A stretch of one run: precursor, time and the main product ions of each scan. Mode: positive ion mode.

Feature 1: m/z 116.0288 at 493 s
-----
(62.982,85)
(63.002,62)
(63.033,6)
(70.065,100)
(70.103,4)
(72.985,32)
(74.932,60)
(89.907,51)
-----

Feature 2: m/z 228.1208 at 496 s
-----
(82.895,4)
(84.959,36)
(86.098,39)
(86.116,5)
(95.017,5)
(97.872,6)
(114.945,56)
(116.071,100)
(153.047,12)
(156.889,84)
(158.927,14)
(165.108,4)
(182.935,26)
(189.217,12)
(201.831,18)
(212.942,7)
-----

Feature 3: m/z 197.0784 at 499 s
-----
(72.080,40)
(72.937,100)
(72.982,6)
(84.959,55)
(84.986,4)
(96.959,20)
(97.131,6)
(97.924,5)
(102.945,30)
(117.991,19)
(126.089,54)
(136.928,37)
(138.960,34)
(139.963,79)
(140.002,7)
(157.888,62)
(180.920,24)
-----

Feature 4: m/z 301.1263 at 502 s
-----
(84.959,100)
(85.002,4)
(86.095,37)
(102.092,17)
(125.985,29)
(132.883,75)
(152.903,21)
(201.865,10)
(205.081,14)
(214.943,33)
(219.857,27)
(226.903,17)
(232.870,46)
(301.125,55)
-----

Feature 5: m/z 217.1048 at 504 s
-----
(70.063,5)
(70.979,14)
(79.055,14)
(85.079,1)
(88.075,14)
(88.099,1)
(101.058,3)
(112.044,20)
(112.075,2)
(113.997,13)
(114.032,1)
(134.910,11)
(134.932,3)
(136.921,3)
(173.080,9)
(174.080,5)
(198.931,17)
(217.106,100)
-----

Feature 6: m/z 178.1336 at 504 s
-----
(91.054,8)
(95.973,27)
(96.015,1)
(98.080,6)
(98.899,11)
(107.979,19)
(113.995,3)
(118.921,12)
(118.950,1)
(121.089,3)
(132.904,14)
(132.935,2)
(136.930,12)
(138.963,13)
(139.005,7)
(139.926,11)
(139.961,6)
(150.075,3)
(163.130,2)
(165.062,11)
(178.135,100)
-----

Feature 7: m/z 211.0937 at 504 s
-----
(68.981,36)
(72.986,72)
(81.033,44)
(84.957,16)
(84.983,4)
(98.134,12)
(120.954,8)
(122.968,26)
(123.079,65)
(123.108,7)
(126.971,44)
(140.849,9)
(140.959,83)
(140.994,7)
(170.988,45)
(173.832,6)
(182.935,34)
(193.084,60)
(193.149,4)
(194.134,42)
(194.165,5)
(211.093,100)
-----

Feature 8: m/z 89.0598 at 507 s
-----
(61.925,4)
(62.980,8)
(65.038,16)
(81.937,100)
(83.937,5)
-----

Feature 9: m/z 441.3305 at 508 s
-----
(70.065,53)
(118.093,12)
(134.084,15)
(136.871,8)
(140.141,51)
(183.170,5)
(184.178,100)
(184.222,9)
(190.951,20)
(221.259,15)
(240.875,61)
(240.919,5)
(240.947,6)
(254.081,20)
(256.942,58)
(294.170,46)
(312.043,40)
(341.234,69)
(341.280,7)
(341.318,6)
(355.054,22)
(384.724,11)
(389.863,13)
(400.074,49)
(400.798,11)
(406.800,11)
(441.328,54)
-----

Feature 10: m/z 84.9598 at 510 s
-----
(64.621,100)
-----

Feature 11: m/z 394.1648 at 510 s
-----
(70.072,19)
(84.043,18)
(130.048,24)
(136.061,100)
(142.032,80)
(163.025,47)
(219.138,19)
(249.097,7)
(266.059,7)
(273.035,20)
(277.097,93)
(277.166,7)
(277.988,28)
(282.883,11)
(286.985,21)
(287.023,5)
(299.916,16)
(308.092,8)
(319.130,11)
(319.155,9)
(344.726,38)
(354.857,11)
(379.905,21)
(388.415,12)
-----

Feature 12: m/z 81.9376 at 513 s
-----
(75.779,9)
(78.776,3)
(81.936,100)
-----

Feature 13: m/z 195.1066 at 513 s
-----
(83.933,30)
(89.061,100)
(109.066,17)
(109.958,58)
(124.967,27)
(139.034,28)
(149.904,34)
(191.107,7)
-----

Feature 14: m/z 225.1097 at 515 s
-----
(69.069,100)
(84.043,77)
(106.053,77)
(113.006,19)
(113.964,68)
(123.127,52)
(133.936,8)
(141.819,12)
(151.076,42)
(161.023,17)
(165.065,12)
-----

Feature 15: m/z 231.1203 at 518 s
-----
(72.081,20)
(84.957,17)
(93.975,28)
(118.918,40)
(132.018,75)
(132.070,7)
(132.094,3)
(140.055,51)
(145.015,48)
(155.068,59)
(157.921,9)
(158.955,7)
(172.930,33)
(173.927,28)
(176.954,8)
(182.936,62)
(182.975,6)
(197.064,14)
(199.096,13)
(215.084,19)
(223.869,13)
(231.120,100)
-----

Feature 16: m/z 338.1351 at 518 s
-----
(81.071,49)
(100.021,35)
(102.072,16)
(111.116,14)
(136.060,44)
(145.062,47)
(146.028,100)
(167.089,34)
(175.116,45)
(175.156,6)
(178.073,33)
(229.103,14)
(267.794,16)
(274.117,19)
(280.869,8)
-----

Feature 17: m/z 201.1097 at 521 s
-----
(62.059,48)
(63.923,10)
(84.959,64)
(84.984,7)
(98.961,51)
(102.090,100)
(111.890,15)
(115.954,41)
(118.921,22)
(121.952,45)
(121.984,4)
(122.946,52)
(122.968,49)
(123.004,5)
(156.865,27)
(184.072,28)
-----

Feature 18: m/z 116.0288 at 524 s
-----
(60.986,17)
(62.998,43)
(65.035,17)
(65.925,27)
(70.065,100)
(70.100,5)
(75.001,28)
(90.902,52)
(100.113,28)
-----

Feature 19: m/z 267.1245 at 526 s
-----
(99.965,45)
(100.074,95)
(100.113,4)
(128.086,12)
(136.050,7)
(174.873,38)
(194.839,37)
(210.049,100)
(220.894,7)
(228.860,47)
-----

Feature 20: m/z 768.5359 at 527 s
-----
(80.947,53)
(184.170,48)
(209.062,98)
(297.082,21)
(439.426,10)
(467.346,50)
(467.392,6)
(468.885,21)
(519.609,17)
(552.842,14)
(566.346,14)
(650.726,17)
(667.040,14)
(667.964,13)
(683.625,12)
(684.202,31)
(686.592,20)
(687.637,100)
(702.702,10)
(706.947,13)
(720.451,8)
(725.570,36)
(757.924,98)
(768.539,42)
-----

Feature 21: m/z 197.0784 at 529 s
-----
(84.959,100)
(84.992,5)
(85.013,7)
(86.869,7)
(93.966,57)
(94.964,33)
(109.957,23)
(110.078,16)
(113.966,21)
(132.936,70)
(132.950,56)
(138.964,86)
(155.082,7)
(179.213,14)
(187.221,25)
-----

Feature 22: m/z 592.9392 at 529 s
-----
(60.945,6)
(136.061,82)
(164.061,10)
(260.007,26)
(260.152,6)
(261.731,7)
(265.096,8)
(333.979,56)
(358.103,9)
(411.251,7)
(414.997,18)
(427.203,32)
(475.873,19)
(477.861,21)
(477.895,6)
(489.041,5)
(497.698,100)
(497.769,8)
(497.795,5)
(517.707,14)
(528.662,47)
(528.729,7)
(529.717,71)
(529.778,9)
(530.295,64)
(534.009,15)
(534.115,8)
(549.941,14)
(559.628,18)
(560.908,45)
(561.922,23)
(575.005,23)
-----

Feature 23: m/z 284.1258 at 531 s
-----
(80.061,11)
(84.958,14)
(153.022,55)
(157.080,40)
(164.112,100)
(164.150,6)
(170.864,10)
(179.037,38)
(197.226,13)
(241.060,20)
(248.962,24)
(266.060,4)
(267.273,37)
(273.985,65)
(274.034,6)
-----

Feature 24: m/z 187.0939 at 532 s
-----
(85.028,100)
(85.066,5)
(88.954,47)
(104.887,31)
(104.949,23)
(109.085,43)
(136.046,81)
(142.905,63)
(144.043,76)
-----

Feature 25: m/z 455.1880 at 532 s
-----
(97.990,22)
(153.808,11)
(203.936,4)
(246.120,17)
(246.177,2)
(256.874,1)
(277.197,5)
(297.089,3)
(341.043,10)
(355.802,1)
(356.820,3)
(371.384,2)
(378.820,1)
(380.382,5)
(380.712,6)
(395.725,5)
(395.858,17)
(399.800,8)
(406.919,2)
(420.848,3)
(421.097,1)
(440.099,10)
(455.190,100)
-----

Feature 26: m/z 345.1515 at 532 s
-----
(91.020,6)
(102.090,41)
(107.088,7)
(124.005,6)
(136.061,96)
(141.132,7)
(145.051,59)
(157.159,55)
(164.871,100)
(164.927,13)
(184.077,10)
(201.889,32)
(211.027,17)
(216.009,28)
(216.055,4)
(234.848,26)
(259.138,40)
(266.861,13)
(275.886,28)
(294.936,4)
(299.080,27)
(302.057,44)
(308.837,35)
(345.152,94)
-----

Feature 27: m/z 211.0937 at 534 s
-----
(60.985,46)
(61.009,4)
(62.084,6)
(85.091,6)
(86.096,83)
(96.958,70)
(97.010,4)
(98.983,86)
(122.968,100)
(186.023,61)
-----

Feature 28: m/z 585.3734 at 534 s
-----
(107.148,1)
(123.115,6)
(160.133,6)
(184.169,9)
(200.052,6)
(202.103,1)
(244.149,15)
(244.206,1)
(264.870,2)
(284.183,9)
(284.230,1)
(286.063,1)
(386.268,6)
(408.755,1)
(421.983,1)
(424.305,8)
(436.759,20)
(486.280,4)
(486.310,2)
(493.929,2)
(499.769,3)
(512.900,6)
(528.528,5)
(564.959,1)
(580.076,5)
(583.534,2)
(585.372,100)
-----

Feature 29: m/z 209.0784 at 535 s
-----
(84.961,82)
(85.002,6)
(109.100,62)
(119.876,100)
(119.906,9)
(138.982,39)
-----

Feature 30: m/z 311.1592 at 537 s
-----
(70.027,18)
(85.064,4)
(102.056,13)
(104.053,30)
(104.107,1)
(107.127,4)
(136.060,17)
(154.046,11)
(168.090,19)
(169.092,25)
(179.857,2)
(189.042,11)
(193.834,15)
(203.108,6)
(213.085,17)
(215.258,2)
(215.905,3)
(224.836,4)
(231.900,10)
(253.120,21)
(255.126,2)
(268.952,6)
(277.097,7)
(311.157,100)
-----

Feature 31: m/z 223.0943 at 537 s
-----
(70.063,95)
(70.096,8)
(84.959,54)
(99.045,100)
(99.087,8)
(106.038,46)
(113.961,60)
(113.999,8)
(126.054,19)
(137.962,87)
(137.984,8)
(149.022,95)
(160.915,23)
(191.039,95)
(206.060,61)
(206.108,4)
(223.092,88)
-----

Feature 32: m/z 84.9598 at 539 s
-----
(60.984,16)
(63.927,80)
(63.948,8)
(79.940,100)
(79.970,10)
-----

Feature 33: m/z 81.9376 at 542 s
-----
(74.171,45)
(81.936,100)
-----

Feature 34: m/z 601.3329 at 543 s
-----
(126.056,22)
(151.989,12)
(214.124,19)
(310.171,16)
(339.213,4)
(407.227,8)
(408.231,39)
(408.338,2)
(414.974,20)
(430.430,11)
(436.200,12)
(447.839,34)
(452.771,11)
(466.652,7)
(471.362,7)
(475.703,21)
(475.782,2)
(506.738,5)
(511.008,8)
(548.230,5)
(557.834,15)
(601.333,100)
-----

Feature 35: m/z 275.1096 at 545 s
-----
(99.979,47)
(99.993,21)
(100.990,91)
(115.087,58)
(145.018,69)
(172.039,26)
(175.086,6)
(187.099,32)
(189.991,100)
(190.030,6)
(190.051,4)
(205.849,25)
(216.940,24)
(218.002,7)
(221.127,7)
(234.084,18)
(234.993,69)
(235.080,6)
(244.083,45)
(258.104,64)
(260.165,64)
(261.930,20)
(261.950,9)
-----

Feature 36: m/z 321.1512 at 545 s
-----
(82.979,18)
(102.092,27)
(126.017,24)
(127.004,50)
(127.076,5)
(145.014,29)
(185.215,4)
(187.028,11)
(190.046,13)
(232.087,4)
(233.067,31)
(243.296,7)
(277.094,100)
(282.864,10)
(289.168,10)
(303.139,32)
(303.909,4)
-----

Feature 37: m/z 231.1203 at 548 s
-----
(72.080,92)
(117.001,70)
(128.035,35)
(137.866,41)
(137.964,44)
(137.986,4)
(138.881,25)
(145.015,20)
(156.888,63)
(162.044,10)
(182.935,66)
(182.963,8)
(189.993,100)
(190.066,5)
(231.118,82)
-----

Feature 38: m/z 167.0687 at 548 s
-----
(82.074,14)
(84.044,19)
(84.959,100)
(87.953,6)
(88.126,5)
(94.961,6)
(96.935,4)
(100.074,8)
(149.023,33)
-----

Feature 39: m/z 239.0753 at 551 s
-----
(63.928,98)
(63.963,7)
(72.934,43)
(76.922,10)
(137.054,28)
(141.000,55)
(143.096,100)
(166.102,52)
(171.921,37)
(175.060,56)
(180.026,69)
(195.784,14)
(198.928,40)
(204.909,8)
(210.081,41)
(210.843,47)
(222.059,8)
(227.138,81)
(227.170,10)
(239.073,6)
-----

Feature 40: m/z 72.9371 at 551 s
-----
(63.927,46)
(63.938,18)
(67.923,100)
-----

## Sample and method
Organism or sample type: Homo sapiens
Instrument: 6540 Q-TOF LC/MS
Sample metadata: treatment: unstimulated control; time: 16 h; material: MAIT cells (CD161+ TCR Va7.2+), intracellular extract
Title: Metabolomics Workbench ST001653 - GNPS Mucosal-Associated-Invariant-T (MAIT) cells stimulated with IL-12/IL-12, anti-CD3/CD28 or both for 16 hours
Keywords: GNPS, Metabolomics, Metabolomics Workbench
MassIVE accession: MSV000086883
